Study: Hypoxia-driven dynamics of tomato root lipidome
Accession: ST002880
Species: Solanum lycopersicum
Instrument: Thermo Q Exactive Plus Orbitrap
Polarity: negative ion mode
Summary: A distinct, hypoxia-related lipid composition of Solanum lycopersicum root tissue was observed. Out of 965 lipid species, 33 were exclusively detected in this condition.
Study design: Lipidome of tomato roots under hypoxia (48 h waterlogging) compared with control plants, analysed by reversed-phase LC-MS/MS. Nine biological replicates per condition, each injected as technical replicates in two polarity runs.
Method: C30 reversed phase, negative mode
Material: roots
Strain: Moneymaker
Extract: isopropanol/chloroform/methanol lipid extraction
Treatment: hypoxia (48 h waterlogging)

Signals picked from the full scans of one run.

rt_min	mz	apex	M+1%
1.04	255.0663	1.9e5	-
1.04	104.0339	1.8e5	-
1.04	153.0910	1.7e5	-
1.04	236.1734	1.6e5	-
1.04	259.0395	1.6e5	-
1.04	335.1618	1.5e5	-
1.04	171.9460	1.4e5	-
1.04	197.1176	1.4e5	-
1.04	337.1660	1.4e5	-
1.04	353.1607	1.1e5	-
1.06	183.1019	5.1e5	-
1.06	181.0862	5.0e5	-
1.06	150.0008	3.6e5	-
1.06	152.0343	3.0e5	-
1.06	303.1450	2.7e5	-
1.06	101.0593	2.2e5	-
1.06	432.1692	1.2e5	-
1.06	313.2022	9.4e4	-
1.09	199.1333	4.0e5	-
1.09	185.1176	3.9e5	-
1.09	329.1331	2.4e5	-
1.09	181.9734	2.3e5	-
1.09	130.0861	2.1e5	-
1.09	248.1655	1.8e5	-
1.09	166.0500	1.7e5	-
1.12	315.1815	4.6e5	-
1.12	174.0399	4.5e5	-
1.12	701.3542	3.2e5	-
1.12	749.2853	2.0e5	-
1.12	438.2133	1.8e5	-
1.12	164.0707	1.5e5	-
1.12	270.1429	1.3e5	-
1.12	112.9880	1.2e5	-
1.12	284.1585	9.5e4	-
1.12	150.0219	9.4e4	-
1.14	268.1556	5.0e5	-
1.14	152.0706	4.8e5	-
1.14	243.1600	4.8e5	-
1.14	314.1611	4.1e5	-
1.14	340.2128	3.9e5	-
1.14	337.1273	3.7e5	-
1.14	393.1923	3.7e5	-
1.14	421.2083	3.5e5	-
1.14	346.2026	3.5e5	-
1.14	319.1762	3.2e5	-
1.14	381.1532	2.8e5	-
1.14	423.1639	2.7e5	-
1.14	307.0800	2.6e5	-
1.14	209.1542	2.2e5	-
1.14	318.1920	2.1e5	-
1.14	211.1335	2.0e5	-
1.14	213.1491	2.0e5	-
1.14	283.1915	1.7e5	-
1.14	456.1878	1.6e5	-
1.14	495.2867	1.6e5	-
1.14	323.2230	1.4e5	-
1.14	277.1446	1.3e5	-
1.17	299.1501	5.0e5	-
1.17	795.2749	4.5e5	43
1.17	257.1758	3.3e5	-
1.17	435.2237	3.2e5	-
1.17	207.1385	3.1e5	-
1.17	325.1658	3.1e5	-
1.17	392.0935	2.8e5	-
1.17	329.1971	2.8e5	-
1.17	397.1481	2.8e5	-
1.17	225.1492	2.6e5	-
1.17	224.0924	2.6e5	-
1.17	331.1496	2.5e5	-
1.17	296.1503	2.4e5	-
1.17	577.3379	2.3e5	-
1.17	269.1760	2.3e5	-
1.17	307.1915	2.0e5	-
1.17	343.1689	1.8e5	-
1.17	351.0876	1.7e5	-
1.17	287.2227	1.5e5	-
1.17	305.1760	1.3e5	-
1.17	337.2025	1.3e5	-
1.17	130.0496	1.3e5	-
1.17	348.2180	1.1e5	-
1.17	335.1866	1.0e5	-
1.17	412.0834	9.0e4	-
1.17	351.2180	7.8e4	-
1.20	201.1489	4.2e5	-
1.20	399.2021	2.7e5	-
1.20	357.2286	2.7e5	-
1.20	285.2072	2.5e5	-
1.20	367.0855	2.3e5	-
1.20	341.1608	2.3e5	-
1.20	533.3133	2.1e5	-
1.20	197.9859	1.9e5	-
1.20	281.1758	1.8e5	-
1.20	361.1328	1.8e5	-
1.20	132.8989	1.6e5	-
1.20	245.1757	1.6e5	-
1.20	293.3353	1.5e5	-
1.20	428.0695	1.4e5	-
1.20	339.2177	1.3e5	-
1.20	235.1335	1.2e5	-
1.20	295.1914	1.2e5	-
